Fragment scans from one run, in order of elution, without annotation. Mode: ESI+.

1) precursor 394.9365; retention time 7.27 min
strong (>30%): 375.1622
medium (5-30%): 287.1796 315.1590 329.1690 331.1981 333.2056 347.1989 348.1747 349.2060 357.1381 358.1795 376.1296 377.1724
weak (<5%): 243.1610 263.1266 281.1798 291.1969 305.1615 316.1250 335.2188 351.1455 359.1422

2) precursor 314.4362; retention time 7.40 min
strong (>30%): 250.2512 268.2505 296.2278
medium (5-30%): 233.2367 251.2232 269.2221 297.2187
weak (<5%): 270.2330

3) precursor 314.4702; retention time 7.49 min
strong (>30%): 250.2412 268.2370 296.2475
medium (5-30%): 251.2195 269.2477 297.1204
weak (<5%): 121.0419 295.0659

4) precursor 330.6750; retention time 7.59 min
strong (>30%): 266.2324 284.2297 312.2156
medium (5-30%): 241.1883 267.2807 285.2352 313.1735

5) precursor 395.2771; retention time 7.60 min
strong (>30%): 243.1294 263.1355 289.1338 291.1222 307.1533 331.1738 335.1671 349.2225 359.2003 377.1362
medium (5-30%): 209.1143 221.0897 225.0857 235.1294 237.1462 239.1444 241.0498 279.1842 293.1340 305.1284 317.1762 333.0899

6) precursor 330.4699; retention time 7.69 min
strong (>30%): 266.2351 284.2348 312.2281
medium (5-30%): 267.2564 285.2471 313.2448
weak (<5%): 231.1786 241.2296

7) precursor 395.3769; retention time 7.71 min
strong (>30%): 243.1168 291.1183 293.1675 331.1768 335.1508 349.1844 359.1704 377.1579
medium (5-30%): 223.1443 237.1446 244.1492 263.1489 275.2077 289.1868 305.1735 307.2416 317.1673 332.1841 333.1808 337.1040 350.1645 378.1387

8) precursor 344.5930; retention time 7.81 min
strong (>30%): 280.2773 298.2465 326.2615
medium (5-30%): 241.1682 281.2745 282.2173 299.2707 327.2450
weak (<5%): 291.2069 309.1602

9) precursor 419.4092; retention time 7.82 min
strong (>30%): 401.1627
medium (5-30%): 373.1328 374.1694 375.1028 377.1358 383.2219 400.2200 402.1543
weak (<5%): 293.0608 336.0067 365.1703 384.1533 403.1989 404.0895

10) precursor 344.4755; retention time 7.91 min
strong (>30%): 240.2319 298.2603 326.2277
medium (5-30%): 241.2200 280.2322 281.2532 327.2109
weak (<5%): 245.2547 282.1654 291.2139 299.2052 309.2403

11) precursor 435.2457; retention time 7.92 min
strong (>30%): 391.1943
medium (5-30%): 373.2167 389.1361 392.1493 417.1572 418.1871 419.1416
weak (<5%): 390.1556 393.1924

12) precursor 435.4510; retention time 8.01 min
strong (>30%): 375.1872 391.1732
medium (5-30%): 389.1880 392.1871 417.1640 418.1475 419.1488
weak (<5%): 373.1812 416.3017

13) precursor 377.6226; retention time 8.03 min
strong (>30%): 331.1660 359.1490
medium (5-30%): 201.0784 225.1824 263.0930 275.2027 279.0942 291.1197 299.1591 301.1845 303.1143 313.1871 315.1451 317.1357 319.1684 333.1998 335.1951 341.2508 349.1247 358.1333 360.2305 361.1343

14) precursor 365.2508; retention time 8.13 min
strong (>30%): 121.1305 157.1078 243.1095 277.1619 303.1891 317.1824 321.2002 335.2021 345.1544 347.1616
medium (5-30%): 197.0894 223.0482 225.1928 241.0740 249.0414 279.0948 289.1501 319.1716 323.1497 336.0805 346.1127 348.2223

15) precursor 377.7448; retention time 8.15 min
strong (>30%): 331.1817 359.1559
medium (5-30%): 215.1365 225.0688 263.1515 283.1480 289.1684 291.1364 299.1158 303.1324 313.1574 315.1533 317.2192 319.1672 332.2078 333.1608 334.2001 335.1234 341.1643 349.1689 358.1550 360.1669

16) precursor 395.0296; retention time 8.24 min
strong (>30%): 243.0851 333.1667 349.1768 375.1499 376.1756 377.1617
medium (5-30%): 215.1281 225.0980 241.0693 271.1142 303.1598 315.0611 317.1927 319.1583 331.1465 334.1909 335.1481 347.2463 348.1300 357.1328 359.1714 378.1543

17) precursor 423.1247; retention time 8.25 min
strong (>30%): 166.0632 404.2808 405.3629
medium (5-30%): 148.0903 195.1366 223.0418 251.1059 295.1152 339.0658 351.2227 359.1259 360.3203 365.2069 369.1290 377.1888 385.1651 403.1610 406.3307
weak (<5%): 120.0806 165.0202 184.2075 405.9774

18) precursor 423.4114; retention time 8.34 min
strong (>30%): 166.0603 324.3034 339.0884 369.0887 404.3200 405.2386
medium (5-30%): 179.1691 251.0871 267.0250 280.9909 294.9761 325.1997 332.1787 350.2307 361.1300 367.1469 377.1800 378.2033 379.1490 388.1513 406.1826 407.1569

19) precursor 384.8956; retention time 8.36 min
strong (>30%): 321.1949 365.1892 367.2166 368.2830
medium (5-30%): 137.1064 145.0798 201.1320 203.1663 213.1513 215.1098 217.1405 227.1162 231.0619 245.1190 267.1696 275.1516 319.1594 337.1962 339.2244 349.2014 355.2457 366.3042

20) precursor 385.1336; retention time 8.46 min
strong (>30%): 365.2110 366.1909
medium (5-30%): 213.1838 225.1519 231.1396 305.2065 309.1896 319.2441 337.2340 338.2379 339.1909 347.2220 349.1749 367.1994
weak (<5%): 137.1022 159.1251 215.1662 227.1565 243.1804 251.0689 266.1342 279.1588

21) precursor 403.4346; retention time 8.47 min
strong (>30%): 367.2216 384.2226 385.2125
medium (5-30%): 187.0705 191.1180 201.1811 202.0373 217.1771 241.2242 247.0832 263.1704 299.2009 341.3267 349.2741 361.1475 368.2288 386.0782 386.3121
weak (<5%): 245.1183 290.9208 308.3351 357.2994

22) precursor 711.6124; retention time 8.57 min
strong (>30%): 653.1927 667.2448 668.2306
medium (5-30%): 315.0529 441.2391 451.1315 455.2393 467.1536 469.2436 513.1989 514.1982 565.2379 609.2051 610.1978 623.2826 624.2346 639.1426 641.1697 654.1583 669.2280 693.2521
weak (<5%): 487.2981

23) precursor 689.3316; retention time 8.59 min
strong (>30%): 403.1247 445.1664 653.2126 671.2047
medium (5-30%): 247.1125 259.1618 404.1329 413.1068 419.2087 431.1601 446.1285 447.2701 465.2448 473.2328 491.2296 492.2415 509.2625 510.2906 635.2157 654.1878 672.2026 687.3417

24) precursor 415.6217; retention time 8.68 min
strong (>30%): 119.0908 295.0480
medium (5-30%): 120.1042 127.0422 133.0568 247.0562 259.1122 277.0594 279.0992 296.1071 397.1392 398.1593
weak (<5%): 396.2451

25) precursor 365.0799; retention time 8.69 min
strong (>30%): 243.1879 261.1429 279.1350 345.1489 347.1815
medium (5-30%): 121.1143 157.1519 183.0787 213.1480 223.1406 225.1331 241.1482 249.1080 251.1696 267.1562 277.1703 291.2134 303.1407 305.2023 319.1747 335.1613 348.1205

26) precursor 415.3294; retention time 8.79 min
strong (>30%): 119.0912 257.0970 295.1024 377.1595 395.1828 396.1882 397.1788
medium (5-30%): 167.0696 229.1561 245.1390 247.1058 276.9946 309.1204 333.1223 335.1376 351.1998 353.1411 355.1742 369.2948 373.1450 378.1661 379.1812

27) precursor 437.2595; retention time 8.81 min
strong (>30%): 303.0421 391.1545 417.2239 418.2141 419.2317 420.2897
medium (5-30%): 140.0982 241.0814 267.0710 269.2296 283.0094 284.3051 304.1699 349.1702 361.2440 375.1908 392.1523 394.2062 401.1082 407.2529 410.2951 421.2307

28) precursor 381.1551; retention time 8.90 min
strong (>30%): 157.0782 243.1340 363.1644
medium (5-30%): 229.1485 241.1155 244.1183 249.1309 259.1197 277.1343 293.1542 295.1203 317.1921 333.1382 335.2124 345.2158 361.1833 364.1936
weak (<5%): 139.0948 265.1611 303.1567 321.1194 362.2227

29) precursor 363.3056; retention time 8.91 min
strong (>30%): 121.0993 157.0966 241.1331 277.1410 317.1919 335.1627 345.2012
medium (5-30%): 183.0664 185.1442 225.1305 243.1098 249.1437 259.1053 265.1561 275.0608 276.1551 278.1121 289.1150 303.1907 327.1611 343.0950 346.1935

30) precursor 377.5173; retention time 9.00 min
strong (>30%): 331.1736 359.1808
medium (5-30%): 223.1595 261.1821 279.1542 280.1144 283.1670 299.1816 313.1759 317.2133 319.1305 320.1385 332.1883 333.1171 341.1849 342.1459 360.2065 361.1877
weak (<5%): 239.1119 255.0996 287.1425 315.1416

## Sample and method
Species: Fungi
Instrument: amaZon X
Preparation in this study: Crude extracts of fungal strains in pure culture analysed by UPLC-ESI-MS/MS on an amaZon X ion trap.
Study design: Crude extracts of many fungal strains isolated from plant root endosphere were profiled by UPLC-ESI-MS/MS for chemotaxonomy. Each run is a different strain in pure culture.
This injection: method: UPLC-ESI-MS/MS, amaZon X; setting: root endosphere isolate; material: crude extract of pure fungal culture
Data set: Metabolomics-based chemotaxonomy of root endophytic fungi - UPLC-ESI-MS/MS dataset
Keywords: Endophytes, Fungi
Repository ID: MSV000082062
